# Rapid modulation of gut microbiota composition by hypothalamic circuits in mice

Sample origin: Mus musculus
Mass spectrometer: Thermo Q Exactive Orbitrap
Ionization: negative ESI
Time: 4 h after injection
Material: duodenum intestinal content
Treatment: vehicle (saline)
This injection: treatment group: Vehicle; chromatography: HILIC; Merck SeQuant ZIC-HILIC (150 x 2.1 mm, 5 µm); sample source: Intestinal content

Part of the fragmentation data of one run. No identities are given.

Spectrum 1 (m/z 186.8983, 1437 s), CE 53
61.9883:100 63.9632:6 91.9911:16 118.9505:8 122.8958:35 130.0303:7

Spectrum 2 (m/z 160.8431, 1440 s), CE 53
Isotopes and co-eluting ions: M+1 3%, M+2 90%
62.5133:2 66.7309:3 91.9938:3 96.5331:3 160.8435:100

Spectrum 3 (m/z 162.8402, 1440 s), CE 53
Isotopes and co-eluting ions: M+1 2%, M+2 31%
61.9883:11 91.9933:4 118.9005:3 162.8405:100

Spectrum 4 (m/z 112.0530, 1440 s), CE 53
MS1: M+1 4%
51.0091:6 53.8219:7 54.0918:6 54.2285:7 58.8735:7 59.4953:6 68.4886:7 83.6779:8 91.9894:12 112.0531:100

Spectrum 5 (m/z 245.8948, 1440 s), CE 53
61.9883:100

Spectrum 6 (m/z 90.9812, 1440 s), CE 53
84.1348:100

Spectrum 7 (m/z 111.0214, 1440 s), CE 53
55.4240:30 64.3238:34 78.9595:78 90.7326:44 111.0212:100

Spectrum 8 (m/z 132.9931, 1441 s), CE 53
65.3311:22 68.9959:100 90.1767:22

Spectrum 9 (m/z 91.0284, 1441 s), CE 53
53.9380:87 54.0798:76 70.2300:89 73.4716:96 80.5049:85 85.2480:100 91.0299:99

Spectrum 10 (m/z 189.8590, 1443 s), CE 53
61.9883:100 143.8665:66 161.8771:45 189.8590:7

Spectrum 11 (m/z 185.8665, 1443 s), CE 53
57.9756:21 61.9884:100 79.0141:9 91.9902:18 139.8742:63 157.8846:47

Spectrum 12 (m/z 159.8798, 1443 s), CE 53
61.9883:62 86.0607:12 117.9192:15 141.8692:100 145.0930:13 159.8803:56

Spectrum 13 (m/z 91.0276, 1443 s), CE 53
51.3757:95 55.5313:98 77.3452:100 77.9888:94

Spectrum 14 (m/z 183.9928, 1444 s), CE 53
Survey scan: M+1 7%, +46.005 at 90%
57.9758:32 68.9959:100 69.9995:44 113.9909:19

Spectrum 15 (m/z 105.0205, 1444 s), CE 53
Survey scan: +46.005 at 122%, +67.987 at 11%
56.6504:24 59.0137:100 79.2571:25 91.9900:31

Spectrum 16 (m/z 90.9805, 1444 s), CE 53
51.5329:85 63.0348:100

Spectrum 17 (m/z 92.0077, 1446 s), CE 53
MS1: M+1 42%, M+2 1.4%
51.9121:100 80.8638:94

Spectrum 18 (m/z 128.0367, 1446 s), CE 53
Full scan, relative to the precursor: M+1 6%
56.9748:6 91.9904:7 97.2909:7 108.7749:7 111.6708:7 128.0368:100

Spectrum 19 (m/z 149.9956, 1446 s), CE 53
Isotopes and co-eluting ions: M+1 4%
65.2622:81 65.3437:83 65.5719:81 70.5409:75 71.7130:88 78.3535:94 89.0642:100 90.2034:93

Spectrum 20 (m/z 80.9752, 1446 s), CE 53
59.1173:86 66.1992:100 76.8738:100 77.1136:85

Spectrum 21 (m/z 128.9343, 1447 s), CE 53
60.9521:15 84.9435:100 91.9884:20 91.9932:25 97.8828:18

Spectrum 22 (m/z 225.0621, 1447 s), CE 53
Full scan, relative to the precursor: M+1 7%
50.9556:27 61.9884:100 87.9261:47 89.0250:37 91.9921:42 104.9294:38 136.1650:30

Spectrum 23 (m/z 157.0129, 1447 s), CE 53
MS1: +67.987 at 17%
51.9570:19 85.8224:22 85.8279:29 89.0253:100 91.9897:25

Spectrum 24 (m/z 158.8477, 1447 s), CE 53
58.3009:36 64.5092:36 75.9375:30 76.0118:35 85.1977:32 135.2159:35 158.8480:100

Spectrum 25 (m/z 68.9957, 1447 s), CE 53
55.8960:99 56.9930:100 58.6937:88

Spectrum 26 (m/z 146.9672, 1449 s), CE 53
61.9883:100

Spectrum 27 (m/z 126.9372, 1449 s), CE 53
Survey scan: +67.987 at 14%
55.6048:11 56.9799:12 82.3256:12 82.9466:100 113.6288:13

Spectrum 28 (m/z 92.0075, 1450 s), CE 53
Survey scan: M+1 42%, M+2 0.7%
54.1396:98 55.1603:100 67.1571:83 69.0561:78 81.0363:95 89.7345:88

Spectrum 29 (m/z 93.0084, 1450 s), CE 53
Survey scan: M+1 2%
59.4108:79 65.0146:95 71.0134:95 75.9726:100 77.4777:93

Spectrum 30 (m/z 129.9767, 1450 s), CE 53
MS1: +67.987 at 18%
50.9959:3 57.9518:3 61.9883:100 63.9531:3 91.9914:4

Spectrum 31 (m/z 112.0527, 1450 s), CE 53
50.9334:7 51.9042:7 58.9130:8 59.9130:8 59.9616:6 59.9695:6 60.0036:6 60.0066:7 60.9172:6 62.0547:7 65.0565:7 65.9977:6 67.0471:6 68.0752:8 73.0395:7 75.8813:9 75.8916:7 79.9430:7 90.9530:8 91.9917:9 94.9100:8 95.9514:8 109.0226:6 109.0329:7 110.1095:8 112.0532:100

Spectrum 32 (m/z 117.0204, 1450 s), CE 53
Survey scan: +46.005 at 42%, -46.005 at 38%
57.9535:13 73.0296:100 99.9268:26 117.0207:44

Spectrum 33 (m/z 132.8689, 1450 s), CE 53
64.6736:12 65.2434:15 68.9962:64 80.4514:13 84.0807:15 89.4860:13 106.2051:15 112.6654:15 112.6789:16 132.8692:100

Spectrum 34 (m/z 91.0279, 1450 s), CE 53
51.2341:74 60.2716:76 67.8594:73 68.4868:100 68.7008:81 69.6177:85 69.8755:78 71.1575:75 72.2112:83 76.7771:92

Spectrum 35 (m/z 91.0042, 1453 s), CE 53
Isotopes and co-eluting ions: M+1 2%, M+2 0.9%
50.5099:76 50.9891:77 76.3034:100 77.3068:98 89.4745:86

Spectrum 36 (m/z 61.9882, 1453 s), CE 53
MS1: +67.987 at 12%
61.9884:100

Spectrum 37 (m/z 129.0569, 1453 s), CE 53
55.7524:21 60.0975:24 63.5765:22 84.9438:100 89.9286:26 119.7811:25

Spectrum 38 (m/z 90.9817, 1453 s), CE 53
60.2072:100 60.6919:74 80.3166:89 83.7898:85

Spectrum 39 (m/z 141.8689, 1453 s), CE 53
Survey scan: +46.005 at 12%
55.9486:41 83.0482:45 91.9879:69 91.9933:100

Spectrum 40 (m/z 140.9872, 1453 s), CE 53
52.2645:65 59.6990:73 59.7516:67 86.6859:76 90.2733:83 91.9928:100 107.1719:87
